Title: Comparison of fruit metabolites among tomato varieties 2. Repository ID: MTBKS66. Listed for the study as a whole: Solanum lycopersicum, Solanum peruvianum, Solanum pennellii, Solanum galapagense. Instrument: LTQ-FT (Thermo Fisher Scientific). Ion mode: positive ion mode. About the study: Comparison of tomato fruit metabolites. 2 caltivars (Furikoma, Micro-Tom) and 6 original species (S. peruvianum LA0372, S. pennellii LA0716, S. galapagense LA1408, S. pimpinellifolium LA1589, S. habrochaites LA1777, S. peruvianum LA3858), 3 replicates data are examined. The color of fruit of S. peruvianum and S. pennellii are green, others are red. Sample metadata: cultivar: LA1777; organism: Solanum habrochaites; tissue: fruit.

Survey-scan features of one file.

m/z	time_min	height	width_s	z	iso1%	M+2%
142.098	40.26	2.1e4	39	-	-	-
780.539	40.26	9.2e3	46	-	-	-
836.496	40.26	9.1e3	15	-	-	-
379.040	40.28	7.0e4	7	-	-	-
382.030	40.28	1.7e4	21	-	-	-
695.468	40.28	1.1e4	40	-	-	-
378.020	40.28	8.2e3	44	-	-	-
339.346	40.31	3.9e4	13	-	-	-
783.592	40.31	1.3e4	22	-	-	-
253.086	40.33	1.3e4	36	-	-	-
1120.735	40.33	1.1e4	35	-	-	-
609.311	40.33	1.0e4	50	-	-	-
782.553	40.35	4.0e4	120	-	-	-
379.035	40.35	1.6e4	67	-	-	-
810.383	40.35	1.0e4	18	-	-	-
540.930	40.35	7.6e3	10	-	-	-
249.206	40.38	2.7e4	7	-	-	-
1103.708	40.38	1.3e4	49	-	-	-
545.945	40.38	1.0e4	7	-	-	-
541.617	40.38	1.0e4	28	-	-	-
266.233	40.40	3.1e4	22	-	-	-
309.998	40.40	2.2e4	19	-	-	-
382.030	40.40	2.1e4	16	-	-	-
469.348	40.40	1.0e4	45	-	-	-
380.043	40.40	8.6e3	24	-	-	-
339.339	40.43	8.4e3	7	-	-	-
783.556	40.45	2.3e4	54	1	32	-
810.437	40.48	1.7e4	30	-	-	-
239.212	40.48	1.1e4	13	-	-	-
673.482	40.48	9.3e3	22	-	-	-
338.339	40.50	3.9e4	22	-	-	-
755.427	40.50	1.9e4	18	-	-	-
737.414	40.50	1.4e4	16	-	-	-
755.572	40.53	1.5e4	75	-	-	-
379.045	40.53	6.8e3	13	-	-	-
142.098	40.55	1.6e4	22	-	-	-
772.452	40.55	1.6e4	16	-	-	-
917.625	40.55	1.3e4	35	-	-	-
540.604	40.65	1.7e4	17	-	-	-
540.622	40.65	1.1e4	17	-	-	-
327.272	40.72	8.1e3	16	-	-	-
835.515	40.72	7.5e3	16	-	-	-
1102.662	40.72	6.7e3	16	-	-	-
339.346	40.74	6.4e4	26	-	-	-
835.537	40.74	3.6e4	239	-	-	-
297.240	40.74	2.2e4	10	-	-	-
818.416	40.74	1.6e4	26	2	84	-
236.186	40.74	8.5e3	33	-	-	-
266.233	40.77	3.2e4	12	-	-	-
810.939	40.79	1.0e4	10	-	-	-
266.233	40.87	2.8e4	10	-	-	-
540.604	40.87	1.6e4	6	-	-	-
772.589	40.87	1.4e4	16	-	-	-
376.023	40.87	9.7e3	39	-	-	-
1140.618	40.87	7.1e3	9	-	-	-
235.183	40.91	5.3e4	6	-	-	-
1120.735	40.91	1.4e4	20	-	-	-
917.623	40.91	1.1e4	20	-	-	-
759.592	40.96	2.1e4	30	-	-	-
1118.689	40.96	9.6e3	22	-	-	-
609.239	40.96	7.4e3	34	-	-	-
697.484	40.99	1.6e4	87	-	-	-
810.437	40.99	1.2e4	31	-	-	-
934.648	41.01	1.0e4	12	-	-	-
760.593	41.03	1.5e4	18	-	-	-
784.557	41.03	7.8e3	22	-	-	-
480.310	41.06	2.6e4	11	-	-	-
1141.665	41.06	1.1e4	33	-	-	-
760.560	41.08	1.3e4	26	-	-	-
786.586	41.08	1.1e4	30	-	-	-
317.194	41.11	7.9e4	13	-	-	-
266.233	41.11	3.4e4	13	-	-	-
382.030	41.11	1.9e4	24	-	-	-
1125.689	41.11	1.4e4	12	-	-	-
239.212	41.11	1.3e4	23	-	-	-
380.041	41.11	1.1e4	10	-	-	-
1101.662	41.11	1.0e4	35	-	-	-
758.617	41.11	9.8e3	31	-	-	-
541.275	41.11	8.4e3	22	-	-	-
611.278	41.11	7.9e3	49	-	-	-
685.484	41.13	1.5e4	78	-	-	-
1124.649	41.15	8.4e3	33	-	-	-
381.036	41.18	2.9e4	72	-	-	-
701.339	41.18	1.8e4	8	-	-	-
340.349	41.18	1.1e4	18	-	-	-
679.357	41.20	3.6e4	10	-	-	-
1103.711	41.20	1.4e4	31	-	-	-
379.031	41.20	7.5e3	7	-	-	-
214.217	41.25	4.7e4	7	-	-	-
782.588	41.25	2.1e4	26	-	-	-
761.595	41.25	1.1e4	27	-	-	-
1123.642	41.25	1.1e4	65	-	-	-
540.623	41.25	8.9e3	30	-	-	-
253.086	41.27	1.3e4	40	-	-	-
541.290	41.27	7.2e3	11	-	-	-
255.244	41.29	6.0e4	6	-	-	-
949.561	41.29	4.1e4	10	1	58	-
382.030	41.29	2.3e4	36	-	-	-
266.233	41.29	2.2e4	8	-	-	-
1002.606	41.29	1.4e4	7	-	-	-
